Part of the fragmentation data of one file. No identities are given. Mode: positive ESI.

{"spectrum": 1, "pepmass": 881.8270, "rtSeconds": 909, "productMz": [580.529, 579.525, 581.537, 607.550, 582.543, 608.559, 606.552, 862.242, 554.340, 619.876], "intensity": [100, 91, 69, 68, 55, 54, 35, 25, 24, 22]}

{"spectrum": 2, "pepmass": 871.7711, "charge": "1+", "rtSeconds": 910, "productMz": [871.767, 91.293, 64.255, 162.048, 140.388, 132.561, 120.257, 71.963, 99.518, 62.781], "intensity": [100, 47, 29, 28, 28, 27, 26, 26, 25, 25]}

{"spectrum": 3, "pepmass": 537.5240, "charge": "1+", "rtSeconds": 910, "productMz": [537.521, 57.070, 71.085, 85.101, 57.034, 126.097, 139.972, 69.031, 56.919], "intensity": [100, 87, 85, 85, 34, 28, 27, 26, 22]}

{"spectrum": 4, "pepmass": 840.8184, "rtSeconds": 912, "productMz": [566.546, 71.085, 565.539, 567.552, 716.708, 727.204, 85.101, 403.333, 209.220, 186.803], "intensity": [100, 74, 66, 65, 41, 37, 29, 28, 27, 27]}

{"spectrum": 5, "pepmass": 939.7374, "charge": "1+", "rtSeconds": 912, "productMz": [841.762, 91.295, 638.473, 331.850, 79.320, 93.631], "intensity": [100, 20, 12, 11, 10, 9]}

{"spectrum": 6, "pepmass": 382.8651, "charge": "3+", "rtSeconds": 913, "productMz": [284.888, 164.929, 266.878, 262.907, 364.854, 142.948, 913.949, 402.077, 541.125, 380.490], "intensity": [100, 28, 17, 12, 10, 8, 7, 6, 6, 6]}

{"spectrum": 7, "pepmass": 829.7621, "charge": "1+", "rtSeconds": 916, "productMz": [557.822, 751.340, 190.785, 627.273, 395.892, 228.138, 194.853, 120.070, 185.186, 61.010], "intensity": [100, 97, 96, 95, 93, 91, 82, 81, 77, 63]}

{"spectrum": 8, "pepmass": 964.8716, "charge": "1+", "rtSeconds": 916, "productMz": [619.596, 71.085, 85.101], "intensity": [100, 71, 46]}

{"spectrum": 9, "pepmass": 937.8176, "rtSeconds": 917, "productMz": [937.812, 843.514, 247.766, 621.252, 213.936, 393.973, 102.981], "intensity": [100, 13, 12, 11, 11, 10, 10]}

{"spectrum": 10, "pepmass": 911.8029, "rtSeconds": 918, "productMz": [911.800, 555.424, 303.991, 159.880, 244.830, 108.085], "intensity": [100, 7, 6, 6, 6, 6]}

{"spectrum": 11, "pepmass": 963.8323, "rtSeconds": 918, "productMz": [963.832, 408.948, 155.822, 351.001, 106.860, 271.838, 360.806, 114.945], "intensity": [100, 14, 13, 13, 12, 12, 12, 11]}

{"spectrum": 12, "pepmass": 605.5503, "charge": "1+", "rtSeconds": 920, "productMz": [446.701, 221.988, 450.122, 188.957, 155.140, 66.032], "intensity": [100, 98, 97, 90, 87, 73]}

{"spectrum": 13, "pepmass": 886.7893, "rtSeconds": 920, "productMz": [886.787, 602.505, 441.219, 138.861], "intensity": [100, 11, 9, 9]}

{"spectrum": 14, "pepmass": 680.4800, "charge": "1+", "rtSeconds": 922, "productMz": [663.451, 607.385, 551.326, 480.727, 466.710, 272.319, 122.083, 85.914], "intensity": [100, 92, 67, 24, 24, 22, 20, 19]}

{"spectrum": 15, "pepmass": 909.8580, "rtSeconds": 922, "productMz": [607.560, 608.560, 606.551, 609.572, 636.590, 581.542, 322.702, 610.571, 475.837, 421.831], "intensity": [100, 73, 42, 32, 25, 21, 17, 16, 15, 14]}

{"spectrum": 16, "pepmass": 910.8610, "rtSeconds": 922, "productMz": [608.556, 561.122, 634.138, 609.570, 295.854, 474.473, 243.843], "intensity": [100, 100, 98, 98, 92, 92, 87]}

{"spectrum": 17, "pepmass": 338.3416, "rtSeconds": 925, "productMz": [142.948, 338.340, 204.237, 163.924, 237.195, 186.907, 157.980, 93.922], "intensity": [100, 13, 4, 3, 3, 3, 3, 2]}

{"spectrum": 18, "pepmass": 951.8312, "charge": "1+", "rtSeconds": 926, "productMz": [951.823, 875.258, 546.587, 206.216, 71.914, 410.196], "intensity": [100, 28, 26, 26, 24, 23]}

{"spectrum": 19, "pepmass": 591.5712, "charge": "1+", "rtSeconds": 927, "productMz": [71.086, 591.573, 85.101, 525.269, 57.034, 411.824, 87.916, 150.110], "intensity": [100, 100, 81, 79, 75, 73, 71, 69]}

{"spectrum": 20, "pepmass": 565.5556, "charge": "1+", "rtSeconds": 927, "productMz": [57.070, 71.085, 85.101, 565.555, 57.034, 283.981, 266.984, 208.908, 64.086], "intensity": [100, 80, 70, 58, 49, 48, 48, 37, 34]}

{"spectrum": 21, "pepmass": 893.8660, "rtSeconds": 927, "productMz": [593.574, 71.086, 594.583, 453.914, 591.564, 788.840, 334.817, 235.110, 504.175, 119.983], "intensity": [100, 73, 68, 56, 53, 52, 48, 46, 43, 36]}

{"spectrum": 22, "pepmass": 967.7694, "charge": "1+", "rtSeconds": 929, "productMz": [869.791, 677.128, 506.233, 278.327, 172.963, 99.901, 113.116], "intensity": [100, 20, 17, 15, 15, 14, 13]}

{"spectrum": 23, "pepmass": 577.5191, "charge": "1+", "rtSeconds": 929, "productMz": [93.871, 131.909, 153.857, 386.163], "intensity": [100, 92, 90, 89]}

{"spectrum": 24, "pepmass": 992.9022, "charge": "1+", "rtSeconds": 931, "productMz": [647.634, 347.919, 375.418, 451.103, 161.826, 197.012, 154.055], "intensity": [100, 53, 47, 45, 43, 39, 37]}

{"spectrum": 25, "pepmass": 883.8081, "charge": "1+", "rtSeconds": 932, "productMz": [883.806, 463.933, 290.879, 223.147, 66.896], "intensity": [100, 11, 10, 8, 8]}

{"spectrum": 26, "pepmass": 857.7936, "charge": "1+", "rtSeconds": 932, "productMz": [857.795, 330.252, 437.081, 269.792, 169.981], "intensity": [100, 13, 11, 11, 10]}

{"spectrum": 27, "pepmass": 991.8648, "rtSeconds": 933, "productMz": [991.865, 871.908, 616.246, 616.348], "intensity": [100, 9, 8, 8]}

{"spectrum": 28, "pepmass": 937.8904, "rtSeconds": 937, "productMz": [75.892, 299.749, 411.001, 169.034, 124.892], "intensity": [100, 98, 93, 89, 85]}

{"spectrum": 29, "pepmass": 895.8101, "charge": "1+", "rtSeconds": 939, "productMz": [895.818, 256.957, 319.272, 152.051], "intensity": [100, 29, 23, 18]}

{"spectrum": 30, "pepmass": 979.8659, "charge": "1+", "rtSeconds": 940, "productMz": [979.853, 844.014, 447.793, 382.012, 329.222, 618.440, 143.834, 160.834, 142.934], "intensity": [100, 26, 24, 24, 23, 21, 20, 19, 18]}

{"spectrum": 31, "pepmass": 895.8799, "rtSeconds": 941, "productMz": [622.610, 621.605, 620.600, 71.086, 85.102, 753.238, 460.281, 700.597, 404.411, 679.360], "intensity": [100, 86, 62, 45, 27, 24, 23, 22, 22, 21]}

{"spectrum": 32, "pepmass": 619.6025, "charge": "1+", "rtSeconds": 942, "productMz": [91.294, 57.633, 83.984, 76.086, 115.671, 96.017, 59.376, 65.440, 64.514], "intensity": [100, 84, 82, 81, 76, 73, 72, 66, 62]}

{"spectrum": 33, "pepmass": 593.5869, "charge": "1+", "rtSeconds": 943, "productMz": [57.070, 418.929, 570.605, 105.008, 349.928], "intensity": [100, 92, 91, 87, 80]}

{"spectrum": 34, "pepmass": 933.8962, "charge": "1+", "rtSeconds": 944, "productMz": [348.323, 330.088, 572.342, 426.078, 110.044, 74.044], "intensity": [100, 92, 91, 88, 73, 68]}

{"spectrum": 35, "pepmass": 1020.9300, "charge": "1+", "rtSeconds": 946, "productMz": [535.068, 737.865, 939.734, 141.029], "intensity": [100, 97, 93, 71]}

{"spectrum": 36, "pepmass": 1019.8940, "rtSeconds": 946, "productMz": [1019.895, 559.075, 181.915, 554.464, 754.318, 659.679, 236.915, 194.977, 73.905], "intensity": [100, 8, 8, 8, 8, 7, 7, 6, 6]}

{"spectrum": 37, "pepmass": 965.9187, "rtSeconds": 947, "productMz": [691.650, 692.649, 342.789, 114.088, 187.853, 339.402, 194.038, 247.046, 515.097, 188.131], "intensity": [100, 64, 63, 58, 55, 53, 53, 53, 52, 51]}

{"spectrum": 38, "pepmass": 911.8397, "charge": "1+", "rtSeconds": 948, "productMz": [911.827, 540.397, 824.533, 354.155, 555.168, 280.296, 111.046], "intensity": [100, 31, 30, 30, 28, 26, 22]}

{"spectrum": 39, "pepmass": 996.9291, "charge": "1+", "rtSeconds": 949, "productMz": [697.410, 424.392, 545.703, 735.955, 108.900, 262.823], "intensity": [100, 98, 95, 91, 85, 80]}

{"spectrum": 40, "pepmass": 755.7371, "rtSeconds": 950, "productMz": [370.353, 371.355, 369.349, 363.134, 372.358, 204.184, 296.732, 504.529, 373.002, 91.970], "intensity": [100, 94, 50, 44, 40, 38, 37, 35, 32, 28]}

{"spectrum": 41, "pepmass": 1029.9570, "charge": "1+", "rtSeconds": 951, "productMz": [730.676, 489.177, 291.414, 250.622, 72.480, 108.676, 195.716, 71.930], "intensity": [100, 62, 57, 52, 47, 46, 45, 39]}

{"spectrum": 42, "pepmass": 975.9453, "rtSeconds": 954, "productMz": [675.651, 515.847, 107.144, 249.257, 71.980, 70.063], "intensity": [100, 86, 71, 70, 65, 62]}

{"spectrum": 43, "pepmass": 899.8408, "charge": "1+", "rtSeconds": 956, "productMz": [899.838, 870.342, 661.721, 509.314, 316.772], "intensity": [100, 14, 13, 13, 12]}

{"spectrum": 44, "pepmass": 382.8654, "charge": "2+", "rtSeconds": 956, "productMz": [284.888, 164.930, 266.877, 262.906, 142.948, 382.862, 364.851, 329.789, 93.483, 116.903], "intensity": [100, 49, 33, 20, 15, 10, 9, 7, 7, 7]}

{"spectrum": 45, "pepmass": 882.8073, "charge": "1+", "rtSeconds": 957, "productMz": [369.351, 525.687, 782.925, 413.278, 153.816, 258.876, 73.093], "intensity": [100, 22, 21, 19, 18, 17, 14]}

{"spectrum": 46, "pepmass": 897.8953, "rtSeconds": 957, "productMz": [623.621, 624.622, 265.781, 121.107, 314.691, 126.069], "intensity": [100, 80, 52, 51, 49, 45]}

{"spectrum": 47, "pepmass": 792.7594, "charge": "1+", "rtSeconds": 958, "productMz": [381.350, 91.292, 140.631, 706.136, 58.153, 118.253, 62.651, 88.355, 91.787], "intensity": [100, 71, 45, 44, 37, 35, 35, 33, 33]}

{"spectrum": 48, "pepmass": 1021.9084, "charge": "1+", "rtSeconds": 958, "productMz": [1021.909, 432.520, 516.957, 351.242, 818.010, 797.978, 94.092, 221.751], "intensity": [100, 13, 13, 13, 12, 12, 12, 11]}

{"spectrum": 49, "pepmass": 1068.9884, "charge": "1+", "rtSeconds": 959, "productMz": [965.531, 246.697, 192.721, 197.393, 115.993, 99.215, 80.621, 80.806], "intensity": [100, 77, 73, 69, 68, 64, 62, 60]}

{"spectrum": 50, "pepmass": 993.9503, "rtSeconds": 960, "productMz": [720.680, 693.660, 694.662, 666.289, 606.548, 691.651, 692.655, 75.069, 70.092], "intensity": [100, 94, 88, 87, 78, 73, 72, 64, 51]}

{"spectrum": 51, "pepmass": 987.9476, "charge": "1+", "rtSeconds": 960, "productMz": [351.222, 269.806, 560.361, 638.585, 128.002, 417.348, 79.077], "intensity": [100, 87, 86, 80, 80, 78, 67]}

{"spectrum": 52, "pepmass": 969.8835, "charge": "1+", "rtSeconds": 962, "productMz": [969.889, 303.751, 766.969, 173.058, 238.797, 70.910], "intensity": [100, 26, 23, 20, 20, 15]}

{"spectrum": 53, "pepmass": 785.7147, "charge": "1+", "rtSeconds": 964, "productMz": [785.706, 417.368, 636.806, 489.685, 405.074, 411.920, 510.328], "intensity": [100, 33, 27, 27, 24, 23, 21]}

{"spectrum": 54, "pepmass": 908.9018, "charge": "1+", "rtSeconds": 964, "productMz": [635.638, 645.791, 327.666, 205.975, 73.035, 78.102], "intensity": [100, 47, 44, 42, 38, 35]}

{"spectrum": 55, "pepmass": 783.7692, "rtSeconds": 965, "productMz": [371.357, 370.353, 369.349, 694.763, 372.357, 298.994], "intensity": [100, 92, 29, 22, 21, 17]}

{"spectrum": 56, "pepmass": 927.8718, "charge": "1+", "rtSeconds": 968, "productMz": [927.872, 479.727, 875.115, 515.871, 746.002, 779.987, 317.328, 292.966], "intensity": [100, 14, 14, 13, 13, 11, 10, 10]}

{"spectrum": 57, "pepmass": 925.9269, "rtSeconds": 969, "productMz": [652.646, 371.066, 71.086, 157.179, 307.300, 721.698, 507.269], "intensity": [100, 73, 67, 61, 59, 58, 58]}

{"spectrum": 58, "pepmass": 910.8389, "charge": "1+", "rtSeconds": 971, "productMz": [369.351, 678.423, 667.230, 243.212, 179.879, 111.070], "intensity": [100, 24, 23, 21, 20, 18]}

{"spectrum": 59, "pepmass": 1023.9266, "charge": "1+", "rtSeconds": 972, "productMz": [1023.930, 378.124, 624.670, 232.868, 620.756, 476.785, 221.278, 86.098, 175.015, 75.897], "intensity": [100, 22, 19, 18, 17, 16, 15, 14, 14, 12]}

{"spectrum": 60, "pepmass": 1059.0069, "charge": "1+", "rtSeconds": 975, "productMz": [785.727, 587.708, 1023.979, 873.836, 260.716, 391.068, 213.051, 222.120, 277.252, 100.933], "intensity": [100, 94, 94, 91, 83, 81, 73, 72, 70, 69]}

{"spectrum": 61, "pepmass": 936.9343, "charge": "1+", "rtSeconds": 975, "productMz": [663.656, 649.637, 333.377, 330.337, 71.085, 507.548, 181.161, 267.729, 149.865], "intensity": [100, 55, 41, 38, 37, 37, 35, 34, 29]}

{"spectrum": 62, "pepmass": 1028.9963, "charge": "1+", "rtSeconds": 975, "productMz": [729.709, 785.699, 646.261, 342.673, 447.973, 154.833, 208.139, 138.959, 78.898], "intensity": [100, 88, 87, 79, 77, 72, 72, 64, 62]}

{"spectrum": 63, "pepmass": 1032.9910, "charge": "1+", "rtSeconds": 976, "productMz": [185.951, 134.993, 118.112, 150.991], "intensity": [100, 94, 92, 92]}

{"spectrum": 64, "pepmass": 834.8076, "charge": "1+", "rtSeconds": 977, "productMz": [369.350, 147.116, 309.995, 352.658], "intensity": [100, 13, 11, 10]}

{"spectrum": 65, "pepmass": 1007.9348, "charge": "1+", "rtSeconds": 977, "productMz": [249.799, 229.152, 435.855, 585.619, 339.123, 228.279, 76.054], "intensity": [100, 92, 92, 90, 89, 81, 67]}

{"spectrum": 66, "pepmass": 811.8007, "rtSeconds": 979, "productMz": [371.359, 370.355, 369.351, 376.173, 435.386, 627.761, 432.984, 313.230, 179.102], "intensity": [100, 79, 57, 40, 36, 34, 34, 34, 30]}

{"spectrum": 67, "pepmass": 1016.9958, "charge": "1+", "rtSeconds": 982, "productMz": [901.842, 743.717, 663.071, 458.831, 601.095, 419.801, 822.626, 627.602], "intensity": [100, 83, 82, 81, 80, 79, 74, 72]}

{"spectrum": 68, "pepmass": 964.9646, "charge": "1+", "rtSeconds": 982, "productMz": [677.673, 85.101, 845.480, 548.167, 597.159, 248.848, 193.113], "intensity": [100, 91, 74, 74, 59, 57, 57]}

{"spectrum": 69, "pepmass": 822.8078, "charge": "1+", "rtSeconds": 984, "productMz": [369.350, 383.364, 748.389, 147.115, 734.633, 201.967, 461.097, 66.915, 63.990], "intensity": [100, 55, 28, 25, 22, 21, 20, 15, 14]}

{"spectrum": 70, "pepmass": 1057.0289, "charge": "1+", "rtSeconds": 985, "productMz": [91.295, 757.734, 160.723, 769.507, 253.912, 100.836, 81.631], "intensity": [100, 83, 54, 52, 46, 44, 41]}

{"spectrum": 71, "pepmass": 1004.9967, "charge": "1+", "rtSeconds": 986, "productMz": [731.717, 643.998, 71.085, 537.526, 826.512, 288.157, 778.990, 387.247, 780.963, 85.101], "intensity": [100, 49, 44, 42, 42, 41, 40, 40, 39, 38]}

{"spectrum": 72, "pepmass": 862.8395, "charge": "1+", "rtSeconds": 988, "productMz": [369.350, 324.682, 334.290, 175.147, 338.148, 97.067, 75.061], "intensity": [100, 11, 11, 10, 10, 10, 8]}

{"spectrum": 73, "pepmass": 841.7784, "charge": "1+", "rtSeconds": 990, "productMz": [841.769, 296.985, 473.433, 779.964, 343.887, 84.017], "intensity": [100, 38, 36, 34, 31, 29]}

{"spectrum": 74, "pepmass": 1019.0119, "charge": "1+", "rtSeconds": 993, "productMz": [895.918, 655.537, 365.088, 725.849, 213.839, 619.592, 978.443, 686.929, 279.204, 247.968], "intensity": [100, 82, 80, 78, 76, 75, 73, 71, 69, 68]}

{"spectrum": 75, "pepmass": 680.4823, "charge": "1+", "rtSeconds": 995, "productMz": [663.449, 607.389, 551.331, 495.264, 510.756, 190.928, 324.882, 262.755, 73.923, 180.159], "intensity": [100, 87, 80, 27, 24, 14, 14, 13, 12, 12]}

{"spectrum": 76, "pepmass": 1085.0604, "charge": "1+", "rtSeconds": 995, "productMz": [945.823, 931.315, 457.858, 393.833, 297.157, 201.841], "intensity": [100, 98, 85, 83, 75, 70]}

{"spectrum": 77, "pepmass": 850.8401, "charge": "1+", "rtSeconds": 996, "productMz": [369.350, 383.366, 661.543, 444.942, 301.289, 459.074, 450.377, 148.172, 161.132, 79.055], "intensity": [100, 26, 22, 21, 21, 21, 20, 20, 18, 18]}

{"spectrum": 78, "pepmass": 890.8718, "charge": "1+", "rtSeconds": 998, "productMz": [369.351, 204.993, 672.788, 356.926, 147.116, 71.085], "intensity": [100, 12, 10, 10, 9, 8]}

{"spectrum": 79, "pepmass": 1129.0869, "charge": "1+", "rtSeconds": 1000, "productMz": [829.792, 878.211, 406.161, 745.572, 79.922, 116.966], "intensity": [100, 78, 76, 75, 69, 62]}

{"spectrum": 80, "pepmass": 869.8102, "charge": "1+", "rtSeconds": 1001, "productMz": [869.803, 501.464, 326.296, 656.775, 436.892, 281.150, 174.184, 184.894, 86.004, 223.084], "intensity": [100, 36, 26, 25, 23, 23, 22, 22, 21, 21]}

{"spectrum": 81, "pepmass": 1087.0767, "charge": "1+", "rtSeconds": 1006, "productMz": [787.786, 500.081, 671.121, 1066.037, 330.741, 541.114, 190.916], "intensity": [100, 81, 78, 77, 72, 71, 70]}

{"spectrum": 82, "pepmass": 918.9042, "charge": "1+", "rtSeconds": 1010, "productMz": [369.350, 322.213, 124.941, 76.995], "intensity": [100, 20, 17, 17]}

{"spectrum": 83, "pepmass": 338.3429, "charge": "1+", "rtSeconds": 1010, "productMz": [142.948, 338.342, 321.314, 164.930, 231.829, 113.959], "intensity": [100, 15, 9, 5, 4, 4]}

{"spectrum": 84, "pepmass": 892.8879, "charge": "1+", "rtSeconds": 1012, "productMz": [369.351, 147.116, 663.258, 112.043, 218.827, 119.970, 195.923], "intensity": [100, 11, 10, 8, 8, 8, 8]}

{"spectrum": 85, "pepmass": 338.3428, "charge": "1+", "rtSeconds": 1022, "productMz": [142.948, 338.342, 164.930, 321.315, 176.214, 233.223, 171.938, 78.894, 53.942], "intensity": [100, 18, 7, 5, 4, 4, 4, 4, 4]}

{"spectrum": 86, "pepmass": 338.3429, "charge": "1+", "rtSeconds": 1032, "productMz": [142.948, 338.342, 163.148, 330.298, 175.983], "intensity": [100, 12, 6, 5, 5]}

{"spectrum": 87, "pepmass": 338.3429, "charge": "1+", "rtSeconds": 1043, "productMz": [142.948, 338.341, 97.101, 326.939, 175.824, 293.772, 87.112, 95.047, 104.957], "intensity": [100, 24, 8, 8, 7, 6, 6, 6, 5]}

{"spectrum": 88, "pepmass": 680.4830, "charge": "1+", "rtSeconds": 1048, "productMz": [607.389, 663.456, 551.325, 495.264, 348.371, 258.763, 99.991, 234.771, 175.198, 56.961], "intensity": [100, 82, 74, 35, 17, 14, 14, 13, 13, 11]}

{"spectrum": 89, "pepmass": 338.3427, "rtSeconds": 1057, "productMz": [142.948, 338.341, 139.910, 299.288, 309.376, 187.142, 225.750, 83.069], "intensity": [100, 34, 8, 8, 7, 7, 7, 6]}

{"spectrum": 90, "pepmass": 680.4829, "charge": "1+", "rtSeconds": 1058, "productMz": [607.393, 663.451, 551.326, 495.263, 582.603, 332.311, 585.114, 641.174, 264.012, 153.910], "intensity": [100, 76, 72, 34, 21, 21, 20, 19, 16, 14]}

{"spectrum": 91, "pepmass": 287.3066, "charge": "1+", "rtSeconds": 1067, "productMz": [287.305, 270.278, 69.916], "intensity": [100, 9, 3]}

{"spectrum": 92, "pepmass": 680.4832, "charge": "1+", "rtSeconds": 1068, "productMz": [607.387, 663.447, 551.322, 655.861, 339.033, 365.935, 174.818, 546.268, 141.018, 78.890], "intensity": [100, 67, 51, 24, 21, 21, 19, 18, 17, 16]}

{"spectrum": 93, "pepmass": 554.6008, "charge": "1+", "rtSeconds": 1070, "productMz": [268.299, 287.305, 554.598, 341.354, 453.059, 307.171, 339.081, 221.994, 547.590, 147.999], "intensity": [100, 24, 18, 10, 10, 9, 9, 9, 9, 8]}

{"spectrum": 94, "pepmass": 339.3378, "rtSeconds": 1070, "productMz": [339.336, 142.947, 84.081, 84.921, 187.023, 66.060], "intensity": [100, 27, 22, 6, 5, 5]}

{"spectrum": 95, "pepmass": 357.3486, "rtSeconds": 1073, "productMz": [357.346, 339.336, 84.080, 226.282, 181.876], "intensity": [100, 27, 10, 9, 7]}

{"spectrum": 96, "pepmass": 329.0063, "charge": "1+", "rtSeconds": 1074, "productMz": [98.984, 174.992, 176.989, 252.996, 117.118, 268.904, 153.804, 96.126, 106.087, 71.074], "intensity": [100, 35, 17, 7, 5, 5, 5, 4, 4, 4]}

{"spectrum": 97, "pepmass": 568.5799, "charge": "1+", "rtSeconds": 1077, "productMz": [282.279, 568.575, 84.081, 202.199, 229.822, 64.012], "intensity": [100, 35, 25, 21, 19, 15]}

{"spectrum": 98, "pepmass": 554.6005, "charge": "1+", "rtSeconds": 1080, "productMz": [268.299, 554.595, 287.304, 341.351, 304.784, 431.349, 140.109, 173.205], "intensity": [100, 26, 13, 8, 2, 2, 2, 2]}

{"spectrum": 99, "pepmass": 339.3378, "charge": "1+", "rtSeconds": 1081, "productMz": [339.336, 142.948, 84.081, 115.202, 109.497, 173.656, 81.375, 59.302, 75.864, 72.858], "intensity": [100, 27, 20, 5, 5, 5, 5, 4, 4, 4]}

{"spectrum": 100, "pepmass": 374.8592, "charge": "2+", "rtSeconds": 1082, "productMz": [328.852, 357.348, 306.871, 211.358, 712.865, 601.936, 388.725, 567.733, 132.652, 330.814], "intensity": [100, 74, 68, 66, 66, 57, 55, 51, 50, 48]}

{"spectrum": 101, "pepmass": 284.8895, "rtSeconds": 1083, "productMz": [164.930, 80.948, 266.878, 279.120, 90.977, 96.128], "intensity": [100, 21, 19, 14, 9, 8]}

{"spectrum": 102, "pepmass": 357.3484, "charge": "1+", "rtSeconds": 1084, "productMz": [357.346, 339.336, 84.081, 299.794, 150.018, 66.023, 70.978, 50.013], "intensity": [100, 19, 8, 6, 5, 5, 4, 4]}

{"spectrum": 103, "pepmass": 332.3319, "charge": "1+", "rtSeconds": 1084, "productMz": [332.330, 149.059, 91.054, 208.870, 182.103, 126.959, 233.014, 102.889, 178.823], "intensity": [100, 27, 7, 4, 4, 3, 3, 3, 3]}

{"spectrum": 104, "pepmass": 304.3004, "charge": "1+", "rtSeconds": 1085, "productMz": [304.299, 111.117, 164.930, 244.895, 199.169, 142.948, 145.824, 71.945], "intensity": [100, 37, 22, 12, 11, 6, 6, 5]}

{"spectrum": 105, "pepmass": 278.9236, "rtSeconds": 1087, "productMz": [149.023, 164.929, 57.070, 232.917, 205.086, 167.033], "intensity": [100, 33, 22, 4, 3, 2]}

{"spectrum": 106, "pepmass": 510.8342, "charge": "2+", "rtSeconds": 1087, "productMz": [396.838, 350.834, 418.818, 177.004, 328.851, 91.295, 289.703, 677.265, 156.216, 330.405], "intensity": [100, 76, 39, 36, 34, 33, 32, 30, 29, 29]}

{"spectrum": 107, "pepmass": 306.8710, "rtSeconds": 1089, "productMz": [288.859, 214.879, 266.304, 56.063, 56.029], "intensity": [100, 48, 45, 43, 35]}

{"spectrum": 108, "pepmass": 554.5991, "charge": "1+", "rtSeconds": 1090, "productMz": [268.298, 554.595, 193.196, 216.840, 155.066], "intensity": [100, 23, 14, 14, 12]}

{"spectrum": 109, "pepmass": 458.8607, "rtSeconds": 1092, "productMz": [262.906, 164.930, 244.895, 142.948], "intensity": [100, 30, 10, 2]}

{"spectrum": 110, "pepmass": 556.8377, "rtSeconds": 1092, "productMz": [262.906, 164.930, 244.896, 262.877, 195.060, 262.935], "intensity": [100, 9, 6, 3, 2, 2]}

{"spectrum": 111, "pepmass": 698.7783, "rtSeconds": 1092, "productMz": [404.847, 386.835, 502.822, 356.973, 243.207, 203.114, 53.081, 54.956, 62.909], "intensity": [100, 11, 11, 8, 8, 7, 6, 5, 5]}

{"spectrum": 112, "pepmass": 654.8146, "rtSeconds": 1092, "productMz": [262.906, 360.882, 164.930, 262.877, 168.986], "intensity": [100, 6, 5, 3, 2]}

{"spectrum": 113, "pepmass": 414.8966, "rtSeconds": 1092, "productMz": [120.966, 218.942], "intensity": [100, 16]}

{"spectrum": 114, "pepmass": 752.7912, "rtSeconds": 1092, "productMz": [262.906, 360.882, 323.366, 365.822, 346.660, 303.935, 262.935, 164.930, 182.805, 136.850], "intensity": [100, 34, 4, 4, 4, 3, 3, 3, 3, 3]}

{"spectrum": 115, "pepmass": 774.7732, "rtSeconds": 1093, "productMz": [382.865, 284.889, 382.914, 480.841, 200.803, 390.142, 416.168, 556.382, 117.108, 324.332], "intensity": [100, 10, 7, 6, 5, 5, 5, 5, 4, 4]}

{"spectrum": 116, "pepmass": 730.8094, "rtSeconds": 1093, "productMz": [240.924, 338.901, 142.947, 195.875, 53.993], "intensity": [100, 44, 28, 4, 3]}

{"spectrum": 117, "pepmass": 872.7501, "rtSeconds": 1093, "productMz": [382.865, 480.840, 634.760, 322.308, 81.906, 93.979], "intensity": [100, 13, 7, 7, 6, 5]}

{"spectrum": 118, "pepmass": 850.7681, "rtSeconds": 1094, "productMz": [262.906, 360.882, 222.927, 827.113, 282.144, 458.859, 272.016, 651.973, 610.740, 242.983], "intensity": [100, 69, 6, 6, 6, 6, 6, 5, 5, 5]}

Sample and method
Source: Homo sapiens
MS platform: Thermo Q Exactive Orbitrap
Preparation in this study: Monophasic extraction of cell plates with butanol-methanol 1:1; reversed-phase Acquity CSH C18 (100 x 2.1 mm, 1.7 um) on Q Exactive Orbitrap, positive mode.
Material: prostate cancer cells
Genotype: THEM6 overexpression
Extract: butanol-methanol 1:1
Strain: CWR22res
This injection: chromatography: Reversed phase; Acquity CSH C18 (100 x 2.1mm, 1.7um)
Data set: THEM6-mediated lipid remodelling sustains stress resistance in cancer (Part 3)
